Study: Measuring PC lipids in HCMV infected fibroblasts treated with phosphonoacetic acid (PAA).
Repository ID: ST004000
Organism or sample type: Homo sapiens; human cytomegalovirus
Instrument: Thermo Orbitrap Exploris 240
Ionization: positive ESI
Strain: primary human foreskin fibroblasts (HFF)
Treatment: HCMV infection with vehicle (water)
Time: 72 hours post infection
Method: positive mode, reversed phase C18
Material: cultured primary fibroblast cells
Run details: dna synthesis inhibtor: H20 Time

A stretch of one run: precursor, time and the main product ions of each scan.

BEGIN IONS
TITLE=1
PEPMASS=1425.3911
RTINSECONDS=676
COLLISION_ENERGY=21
149.0448 53
221.0844 99
225.0429 58
239.0949 51
281.0511 49
299.0616 72
341.0180 31
355.0698 100
356.0707 41
357.0682 24
359.0284 48
415.0367 24
429.0885 50
430.0898 22
END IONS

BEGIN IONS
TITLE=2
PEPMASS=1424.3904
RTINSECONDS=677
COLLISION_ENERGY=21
149.0447 11
221.0843 22
225.0430 11
239.0948 11
281.0508 12
285.0093 4
295.1027 4
299.0616 18
341.0181 7
355.0699 28
359.0284 11
415.0360 7
429.0884 13
1424.3898 100
END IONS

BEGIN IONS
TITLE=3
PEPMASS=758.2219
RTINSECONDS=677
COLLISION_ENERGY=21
149.0451 6
184.0733 15
221.0840 7
225.0432 7
239.0947 7
281.0503 14
299.0615 29
341.0177 7
355.0699 10
359.0277 12
415.0363 11
429.0883 13
503.1065 8
758.2210 100
END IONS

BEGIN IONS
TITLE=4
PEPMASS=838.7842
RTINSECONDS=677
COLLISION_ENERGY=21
88.1120 100
110.4945 26
190.4044 33
258.4792 29
324.3024 27
356.6966 27
END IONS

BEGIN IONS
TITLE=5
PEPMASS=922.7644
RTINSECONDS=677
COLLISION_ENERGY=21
137.0858 78
184.0734 100
276.3362 91
324.9358 82
328.0111 93
635.2953 79
642.2663 90
674.2424 85
757.3162 96
END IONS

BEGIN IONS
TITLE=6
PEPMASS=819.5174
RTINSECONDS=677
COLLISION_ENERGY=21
150.1329 17
156.1747 22
203.0850 100
237.2339 16
417.3170 17
491.4917 19
END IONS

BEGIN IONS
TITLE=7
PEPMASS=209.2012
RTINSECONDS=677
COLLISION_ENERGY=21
149.0233 4
167.0340 1
209.2011 100
END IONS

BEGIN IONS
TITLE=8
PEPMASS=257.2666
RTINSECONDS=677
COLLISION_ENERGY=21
64.9476 1
94.9919 1
113.0509 1
121.9885 1
174.0799 1
195.0124 3
196.0056 1
257.2669 100
END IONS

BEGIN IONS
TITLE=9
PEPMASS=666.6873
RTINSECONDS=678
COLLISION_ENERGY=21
102.1277 100
202.0897 10
219.9348 5
565.5646 15
666.6869 22
END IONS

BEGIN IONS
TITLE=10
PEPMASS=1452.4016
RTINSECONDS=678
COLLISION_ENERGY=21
161.0428 83
178.1419 83
214.0474 91
282.2146 85
341.3945 91
709.2443 100
END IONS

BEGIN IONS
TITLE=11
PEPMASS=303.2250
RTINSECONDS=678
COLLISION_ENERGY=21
88.1121 11
102.1277 100
244.0756 10
END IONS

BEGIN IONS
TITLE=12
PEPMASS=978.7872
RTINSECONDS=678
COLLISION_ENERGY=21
102.1277 73
116.1070 87
148.8282 49
151.9369 40
978.7811 100
END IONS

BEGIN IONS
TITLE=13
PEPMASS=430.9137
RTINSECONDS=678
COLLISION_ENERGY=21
53.0235 4
60.0808 7
61.9262 3
64.9774 13
98.9842 6
124.8777 3
134.8512 3
158.9640 100
244.9969 4
258.7106 3
430.9154 17
END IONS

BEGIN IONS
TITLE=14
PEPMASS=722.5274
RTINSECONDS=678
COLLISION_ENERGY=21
79.8940 3
100.0406 2
168.7963 3
197.9593 3
226.2661 2
236.8910 2
241.2067 3
495.2653 9
551.3292 22
607.3897 29
625.0656 3
663.4543 31
722.5269 100
END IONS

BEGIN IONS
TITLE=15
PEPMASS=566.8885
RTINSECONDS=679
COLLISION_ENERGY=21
92.0211 38
158.9641 71
202.0653 54
282.2800 78
282.2978 53
283.2830 66
299.3066 62
300.3096 81
309.3263 86
310.3099 69
310.3303 79
311.3145 100
327.3369 61
328.3411 86
END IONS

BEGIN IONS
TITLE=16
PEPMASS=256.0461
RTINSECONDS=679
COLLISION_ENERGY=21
88.0757 7
125.1073 11
194.0093 63
256.0460 100
END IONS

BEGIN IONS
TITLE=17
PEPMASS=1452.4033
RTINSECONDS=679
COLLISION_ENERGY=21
168.0556 86
194.8783 74
217.9471 88
368.4379 89
660.5706 100
742.5061 92
885.2861 86
1130.7678 88
END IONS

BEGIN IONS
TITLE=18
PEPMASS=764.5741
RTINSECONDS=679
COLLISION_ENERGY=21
102.1277 100
764.5745 37
END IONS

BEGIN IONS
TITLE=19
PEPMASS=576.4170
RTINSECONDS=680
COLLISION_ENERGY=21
88.1120 100
102.1278 80
256.7710 21
519.8130 25
576.4170 67
END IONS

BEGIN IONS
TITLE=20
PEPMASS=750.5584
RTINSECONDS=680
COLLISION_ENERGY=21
88.1120 100
750.5581 57
END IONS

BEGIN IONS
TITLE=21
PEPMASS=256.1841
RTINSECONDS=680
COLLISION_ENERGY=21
88.0756 1
125.1073 1
194.0092 5
256.1841 100
END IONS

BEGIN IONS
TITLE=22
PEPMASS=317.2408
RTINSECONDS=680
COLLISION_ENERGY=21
54.0479 12
102.1277 100
139.8757 12
206.1357 11
234.8365 12
253.2282 11
299.1630 14
END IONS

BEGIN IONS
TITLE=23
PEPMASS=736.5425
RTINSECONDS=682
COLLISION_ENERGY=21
121.9642 3
149.1906 3
174.1664 3
179.9284 3
229.1978 3
495.2671 5
533.2509 3
551.3290 10
607.3868 17
663.4496 17
736.5423 100
END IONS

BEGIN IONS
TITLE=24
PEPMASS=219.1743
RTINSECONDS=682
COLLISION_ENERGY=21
157.1811 2
219.1743 100
END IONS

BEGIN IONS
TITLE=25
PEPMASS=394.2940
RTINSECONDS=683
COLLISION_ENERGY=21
149.0238 26
150.0266 46
151.0276 27
203.0855 100
209.1176 18
267.9435 20
282.0834 16
END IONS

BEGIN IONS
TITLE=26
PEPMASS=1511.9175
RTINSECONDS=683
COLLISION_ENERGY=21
166.7807 84
185.9035 83
290.2955 68
366.4808 81
425.0283 73
485.7213 89
518.2216 66
591.6856 74
591.7496 100
639.8287 85
723.9651 83
1158.5103 90
1160.6294 78
END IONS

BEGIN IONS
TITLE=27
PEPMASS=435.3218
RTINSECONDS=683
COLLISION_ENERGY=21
50.0309 27
51.0268 25
283.1082 26
363.9640 25
368.8143 23
435.3260 100
END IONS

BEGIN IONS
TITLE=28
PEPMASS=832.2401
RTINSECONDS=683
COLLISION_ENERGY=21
149.0447 10
221.0839 12
281.0513 10
285.0097 7
299.0623 18
343.7388 6
355.0703 53
359.0280 7
397.4421 7
415.0357 7
429.0887 9
561.4882 10
709.5132 6
832.2385 100
END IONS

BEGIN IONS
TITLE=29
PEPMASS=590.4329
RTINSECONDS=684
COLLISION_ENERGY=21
102.1276 100
137.8745 22
184.9882 21
261.8094 20
590.4297 48
END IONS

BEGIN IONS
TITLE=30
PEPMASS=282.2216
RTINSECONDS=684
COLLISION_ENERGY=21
238.0301 4
282.2219 100
END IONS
